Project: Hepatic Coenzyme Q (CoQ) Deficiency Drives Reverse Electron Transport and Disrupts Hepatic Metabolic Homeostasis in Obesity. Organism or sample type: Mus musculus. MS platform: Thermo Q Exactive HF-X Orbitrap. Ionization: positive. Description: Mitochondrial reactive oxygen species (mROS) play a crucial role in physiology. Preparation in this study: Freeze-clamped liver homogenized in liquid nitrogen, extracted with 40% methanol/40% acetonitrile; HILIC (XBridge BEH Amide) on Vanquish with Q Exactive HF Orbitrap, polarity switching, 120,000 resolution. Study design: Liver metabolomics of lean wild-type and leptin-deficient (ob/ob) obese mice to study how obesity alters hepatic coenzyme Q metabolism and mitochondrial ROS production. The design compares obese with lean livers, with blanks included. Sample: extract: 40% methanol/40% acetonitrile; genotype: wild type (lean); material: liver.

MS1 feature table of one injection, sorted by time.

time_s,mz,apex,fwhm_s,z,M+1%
372,113.108,5.2e4,18,-,-
372,140.997,4.9e4,15,-,-
372,222.112,4.4e4,11,-,-
372,96.958,4.3e4,14,-,-
372,172.031,3.9e4,7,-,-
372,175.001,2.9e4,19,-,-
372,358.368,2.7e4,15,-,-
372,299.970,2.6e4,12,-,-
372,99.979,2.6e4,18,-,-
372,164.967,2.6e4,18,-,-
372,371.228,2.5e4,12,-,-
372,156.979,2.1e4,14,-,-
372,117.103,1.8e4,18,-,-
373,133.086,2.4e5,7,1,7
373,182.032,2.2e5,20,-,-
373,89.060,2.1e5,16,-,-
373,327.201,1.8e5,15,1,19
373,297.991,1.7e5,16,1,9
373,194.118,1.6e5,18,-,-
373,138.968,1.6e5,16,1,17
373,338.968,1.4e5,16,-,-
373,200.997,1.4e5,20,-,-
373,177.112,1.3e5,15,-,-
373,230.045,1.1e5,5,-,-
373,254.071,1.1e5,14,1,17
373,190.130,9.1e4,4,-,-
373,114.067,8.8e4,7,-,-
373,225.208,8.6e4,18,-,-
373,240.181,6.7e4,5,-,-
373,252.027,6.4e4,5,-,-
373,210.899,5.5e4,14,-,-
373,154.005,5.2e4,47,-,-
373,202.180,4.4e4,16,-,-
373,288.916,4.4e4,14,-,-
373,286.918,4.2e4,14,-,-
373,162.929,3.9e4,14,-,-
373,204.123,3.5e4,16,-,-
373,192.888,3.1e4,14,-,-
373,102.969,3.0e4,16,-,-
373,284.207,2.9e4,8,-,-
373,202.994,2.6e4,16,-,-
373,154.134,2.6e4,83,-,-
373,168.150,2.4e4,16,-,-
373,183.025,2.4e4,19,-,-
373,298.953,2.4e4,11,-,-
373,141.983,2.4e4,18,-,-
373,242.054,2.2e4,12,-,-
373,219.018,2.1e4,18,-,-
373,280.926,2.1e4,12,-,-
373,259.907,1.9e4,11,-,-
374,255.098,2.5e5,8,1,14
374,247.058,1.4e5,8,-,-
374,122.072,1.1e5,10,-,-
374,204.940,1.0e5,15,-,-
374,202.922,7.1e4,12,-,-
374,420.971,6.0e4,17,-,-
374,145.979,5.7e4,15,-,-
374,250.892,5.5e4,16,-,-
374,181.974,4.1e4,15,-,-
374,139.018,3.9e4,16,-,-
374,216.033,3.4e4,5,-,-
374,282.005,3.1e4,5,-,-
374,140.032,2.7e4,19,-,-
374,222.893,2.3e4,12,-,-
374,234.197,2.2e4,16,-,-
376,220.971,2.2e5,42,-,-
376,274.910,1.6e5,6,-,-
376,168.946,1.6e5,35,-,-
376,252.940,1.4e5,7,-,-
376,286.943,1.4e5,11,-,-
376,138.993,1.2e5,5,-,-
376,120.982,8.8e4,5,-,-
376,326.935,7.0e4,6,-,-
376,152.949,4.8e4,5,-,-
376,140.991,4.6e4,9,-,-
376,144.048,4.3e4,11,-,-
376,462.959,3.8e4,14,-,-
376,263.977,3.2e4,7,-,-
376,296.918,2.7e4,31,-,-
377,368.946,1.2e5,8,-,-
377,258.044,1.2e5,5,-,-
377,192.015,1.1e5,8,-,-
377,386.973,9.5e4,8,-,-
377,242.962,8.8e4,8,-,-
377,280.954,8.6e4,11,-,-
377,148.035,7.6e4,5,-,-
377,219.109,6.3e4,39,-,-
377,574.940,6.2e4,5,-,-
377,266.975,5.7e4,8,-,-
377,490.942,5.6e4,5,-,-
377,362.957,5.2e4,8,-,-
377,492.938,4.4e4,6,-,-
377,356.913,3.7e4,5,-,-
377,291.022,3.6e4,7,-,-
377,288.992,3.2e4,6,-,-
378,398.924,2.4e5,5,-,-
378,393.210,2.4e5,9,1,18
378,590.994,2.2e5,5,-,-
378,480.927,2.0e5,5,-,-
378,392.990,2.0e5,5,-,-
378,366.976,1.8e5,6,-,-
378,496.959,1.7e5,5,-,-
378,210.957,1.7e5,6,-,-
378,468.976,1.7e5,6,-,-
378,187.991,1.5e5,6,-,-
378,269.994,1.5e5,5,-,-
378,414.955,1.4e5,5,-,-
378,550.979,1.3e5,5,-,-
378,532.952,1.2e5,5,-,-
378,614.955,1.1e5,5,-,-
378,466.980,1.1e5,6,-,-
378,632.982,9.7e4,5,-,-
378,393.298,8.9e4,6,-,-
378,450.949,8.7e4,5,-,-
378,384.977,8.4e4,8,-,-
378,351.997,8.0e4,5,-,-
378,335.125,7.6e4,6,-,-
378,376.942,7.4e4,5,-,-
378,308.934,6.2e4,5,-,-
378,247.004,6.1e4,9,-,-
378,286.971,5.9e4,5,-,-
378,438.917,4.7e4,5,-,-
378,348.977,3.6e4,5,-,-
378,502.974,2.5e4,14,-,-
378,204.968,2.3e4,5,-,-
378,222.967,2.3e4,13,-,-
378,273.167,2.2e4,44,-,-
379,403.989,2.3e5,4,-,-
379,301.141,1.2e5,9,-,-
379,146.019,1.1e5,6,-,-
379,313.999,9.1e4,4,-,-
379,413.266,8.9e4,6,-,-
379,193.131,8.2e4,9,-,-
379,437.236,6.5e4,10,-,-
379,105.988,6.1e4,6,-,-
379,184.972,4.0e4,29,-,-
379,140.043,3.7e4,5,-,-
379,281.952,3.7e4,20,-,-
379,136.073,3.4e4,9,-,-
379,288.087,3.0e4,6,-,-
379,221.163,3.0e4,8,-,-
379,265.116,2.9e4,6,-,-
379,282.950,2.9e4,21,-,-
379,215.126,2.7e4,10,-,-
379,363.955,2.7e4,6,-,-
379,367.952,2.4e4,5,-,-
379,175.123,2.3e4,25,-,-
380,267.089,1.9e5,8,-,-
380,374.011,1.9e5,6,-,-
380,214.985,1.6e5,5,-,-
380,149.993,1.4e5,6,-,-
380,234.970,1.1e5,5,-,-
380,261.999,1.0e5,4,-,-
380,361.979,9.1e4,5,-,-
380,456.014,8.9e4,5,-,-
380,104.973,6.7e4,8,-,-
380,314.975,5.2e4,4,-,-
382,214.112,2.4e5,18,-,-
382,245.107,2.2e5,8,-,-
382,279.976,2.1e5,5,-,-
382,176.128,2.0e5,5,-,-
382,210.990,1.9e5,8,-,-
382,185.959,1.5e5,18,-,-
382,285.041,1.2e5,5,-,-
382,239.983,1.2e5,6,-,-
382,345.948,1.1e5,5,-,-
382,228.016,1.0e5,5,-,-
382,118.061,1.0e5,8,-,-
382,205.996,1.0e5,8,-,-
382,332.000,9.1e4,6,-,-
382,187.957,6.9e4,16,-,-
382,391.005,6.7e4,4,-,-
382,403.038,5.5e4,4,-,-
382,227.978,5.3e4,9,-,-
382,456.977,5.2e4,4,-,-
382,156.113,4.1e4,29,-,-
382,397.972,3.9e4,9,-,-
382,414.004,3.9e4,5,-,-
382,323.965,3.4e4,5,-,-
382,285.949,2.3e4,14,-,-
382,241.000,1.8e4,21,-,-
383,249.998,1.5e5,10,-,-
383,279.024,9.2e4,5,-,-
383,239.032,9.0e4,7,-,-
383,321.035,8.8e4,7,-,-
383,212.988,8.4e4,8,-,-
383,251.032,7.4e4,9,-,-
383,315.969,6.7e4,10,-,-
383,229.050,6.0e4,8,-,-
383,297.202,5.8e4,10,-,-
383,210.055,5.6e4,6,-,-
383,233.966,5.0e4,8,-,-
383,361.027,4.7e4,7,-,-
383,146.998,4.2e4,7,-,-
383,207.987,3.8e4,9,-,-
383,169.029,3.8e4,8,-,-
383,367.994,3.7e4,13,-,-
383,207.991,3.6e4,8,-,-
383,450.960,3.4e4,5,-,-
383,384.988,3.0e4,5,-,-
383,206.034,2.9e4,8,-,-
383,122.981,2.3e4,15,-,-
384,133.086,2.3e5,7,-,-
384,131.962,2.1e5,7,-,-
384,167.995,8.1e4,9,-,-
384,162.969,6.6e4,18,-,-
384,273.959,6.4e4,9,-,-
384,253.176,5.9e4,15,-,-
384,339.930,4.3e4,8,-,-
384,164.967,4.1e4,15,-,-
384,350.061,4.1e4,5,-,-
384,85.029,3.2e4,6,-,-
384,325.984,2.7e4,10,-,-
384,421.934,2.4e4,6,-,-
386,125.021,2.1e5,8,-,-
386,265.061,2.1e5,8,-,-
386,200.069,1.6e5,9,-,-
386,102.092,1.4e5,9,-,-
386,282.087,1.3e5,5,-,-
386,103.040,1.3e5,5,-,-
386,267.059,8.3e4,8,-,-
386,284.086,5.7e4,6,-,-
386,323.218,5.6e4,5,-,-
386,266.098,4.7e4,6,-,-
386,205.987,3.5e4,5,-,-
386,209.021,3.2e4,10,-,-
386,161.604,3.1e4,8,-,-
386,202.994,1.9e4,21,-,-
387,162.149,2.2e5,8,1,9
387,162.074,1.9e5,9,1,12
387,267.968,1.3e5,10,-,-
387,162.187,7.9e4,9,-,-
387,353.993,4.1e4,8,-,-
387,260.081,3.7e4,5,-,-
387,355.992,3.4e4,6,-,-
387,162.079,3.3e4,8,-,-
387,355.962,2.9e4,10,-,-
387,102.969,2.8e4,25,-,-
387,271.964,2.8e4,9,-,-
387,171.993,2.7e4,21,-,-
387,141.984,2.5e4,17,-,-
387,379.923,2.4e4,10,-,-
387,182.025,2.3e4,10,-,-
387,407.987,2.2e4,5,-,-
387,234.197,1.9e4,23,-,-
388,158.973,1.3e5,22,-,-
388,269.966,1.0e5,11,-,-
388,162.135,4.3e4,6,-,-
388,298.953,3.1e4,9,-,-
388,166.054,2.3e4,7,-,-
388,291.022,2.2e4,5,-,-
390,247.058,2.4e5,8,-,-
390,200.997,1.4e5,21,-,-
390,297.991,1.4e5,17,-,-
390,256.965,9.7e4,17,-,-
390,269.040,6.1e4,6,-,-
390,162.039,3.0e4,5,-,-
390,299.970,2.4e4,16,-,-
390,104.953,2.2e4,18,-,-
390,402.922,2.0e4,14,-,-
390,160.902,1.8e4,6,-,-
391,310.904,6.8e4,17,-,-
391,139.988,5.8e4,22,-,-
391,167.049,3.5e4,23,-,-
391,214.954,3.2e4,16,-,-
391,203.139,3.1e4,6,-,-
391,166.052,3.1e4,21,-,-
391,140.999,2.9e4,18,-,-
391,274.975,2.9e4,16,-,-
391,140.032,2.4e4,25,-,-
391,284.207,2.4e4,18,-,-
391,147.992,1.9e4,17,-,-
391,260.906,1.8e4,17,-,-
392,177.112,1.6e5,13,-,-
392,338.968,1.4e5,20,-,-
392,296.957,7.1e4,16,-,-
392,179.995,6.1e4,24,-,-
392,144.950,5.7e4,15,-,-
392,320.918,4.9e4,14,-,-
392,140.997,4.6e4,18,-,-
392,378.960,3.8e4,10,-,-
392,181.974,3.6e4,17,-,-
392,172.944,3.3e4,17,-,-
392,161.165,3.0e4,214,-,-
392,219.018,2.8e4,16,-,-
392,162.006,2.7e4,21,-,-
392,175.001,2.7e4,17,-,-
392,196.953,2.5e4,17,-,-
392,263.977,2.5e4,15,-,-
392,99.979,2.3e4,22,-,-
392,80.989,2.3e4,14,-,-
392,392.907,2.2e4,20,-,-
392,334.865,2.1e4,18,-,-
392,156.979,1.9e4,21,-,-
392,216.055,1.9e4,7,-,-
393,138.968,2.0e5,24,1,15
393,244.932,1.2e5,18,-,-
393,162.929,7.1e4,22,-,-
393,96.958,6.1e4,28,-,-
393,240.181,5.1e4,17,-,-
393,255.981,4.8e4,17,-,-
393,288.916,3.8e4,13,-,-
393,362.929,3.6e4,15,-,-
393,380.956,3.6e4,17,-,-
393,183.025,2.1e4,22,-,-
393,137.984,2.1e4,26,-,-
393,102.128,2.0e4,56,-,-
395,140.068,1.4e5,8,-,-
395,162.050,7.9e4,5,-,-
395,82.066,6.7e4,8,-,-
395,221.035,5.2e4,7,-,-
395,180.008,5.1e4,7,-,-
395,250.892,3.7e4,24,-,-
395,350.896,3.5e4,17,-,-
395,286.918,3.2e4,14,-,-
395,142.006,3.1e4,22,-,-
395,213.970,2.8e4,18,-,-
395,278.908,2.5e4,14,-,-
395,367.150,2.4e4,8,-,-
395,311.965,2.3e4,5,-,-
395,374.858,2.2e4,15,-,-
395,444.932,2.2e4,14,-,-
395,386.890,2.2e4,17,-,-
395,218.896,2.1e4,22,-,-
395,450.949,1.9e4,10,-,-
396,204.940,1.2e5,22,-,-
396,202.922,1.2e5,21,-,-
396,144.951,3.8e4,9,-,-
396,280.926,2.4e4,14,-,-
396,344.880,2.3e4,12,-,-
397,268.893,6.6e4,21,-,-
397,117.066,4.0e4,8,-,-
397,176.983,2.7e4,26,-,-
397,340.882,2.2e4,26,-,-
399,318.900,2.2e4,22,-,-
399,283.063,1.9e4,19,-,-
399,230.034,1.8e4,8,-,-
400,131.082,5.3e4,9,-,-
400,148.096,2.1e4,13,-,-
400,184.920,1.9e4,23,-,-
400,168.150,1.8e4,13,-,-
401,152.949,1.8e4,22,-,-
403,291.105,6.9e4,6,-,-
403,91.055,2.7e4,22,-,-
404,197.104,6.0e4,8,-,-
404,174.012,2.3e4,6,-,-
404,273.959,2.2e4,6,-,-
404,180.077,2.1e4,5,-,-
405,160.097,6.0e4,24,-,-
405,72.045,4.6e4,8,-,-
405,114.055,2.6e4,17,-,-
406,132.077,2.2e5,14,-,-
406,175.108,2.1e5,9,-,-
406,190.144,1.2e5,9,-,-
406,213.064,4.6e4,8,-,-
406,244.095,3.7e4,8,-,-
406,130.087,2.3e4,24,-,-
408,197.090,1.1e5,10,-,-
408,159.077,1.0e5,9,-,-
408,148.097,4.6e4,13,-,-
408,216.123,3.7e4,8,-,-
408,390.077,3.1e4,8,-,-
408,303.004,2.3e4,14,-,-
408,362.959,2.3e4,21,-,-
408,99.532,2.1e4,23,-,-
408,161.092,1.9e4,9,-,-
408,134.097,1.8e4,44,-,-
409,368.095,2.1e5,6,-,-
409,245.107,2.0e5,19,1,9
409,219.048,1.7e5,11,1,7
409,263.012,1.4e5,10,-,-
409,275.005,5.9e4,10,-,-
409,276.039,5.8e4,8,-,-
409,263.074,5.0e4,11,-,-
409,296.987,4.8e4,8,-,-
409,223.019,4.2e4,11,-,-
409,346.994,3.7e4,11,-,-
409,290.076,3.4e4,5,-,-
409,266.077,3.4e4,8,-,-
409,123.092,3.3e4,38,-,-
409,257.004,3.3e4,9,-,-
409,187.058,3.1e4,18,-,-
409,136.062,3.0e4,44,-,-
409,295.034,2.6e4,8,-,-
409,368.976,2.6e4,9,-,-
409,338.998,2.4e4,13,-,-
409,258.029,2.1e4,13,-,-
409,317.016,2.1e4,10,-,-
409,226.081,2.0e4,62,-,-
410,168.123,2.1e5,26,1,8
410,157.061,1.5e5,10,-,-
410,134.081,9.5e4,13,-,-
410,384.120,7.1e4,8,-,-
410,459.070,7.0e4,8,-,-
410,362.138,5.0e4,6,-,-
410,174.088,4.8e4,9,-,-
410,173.092,3.8e4,11,-,-
410,184.091,3.5e4,19,-,-
410,437.088,2.9e4,6,-,-
410,284.134,2.8e4,14,-,-
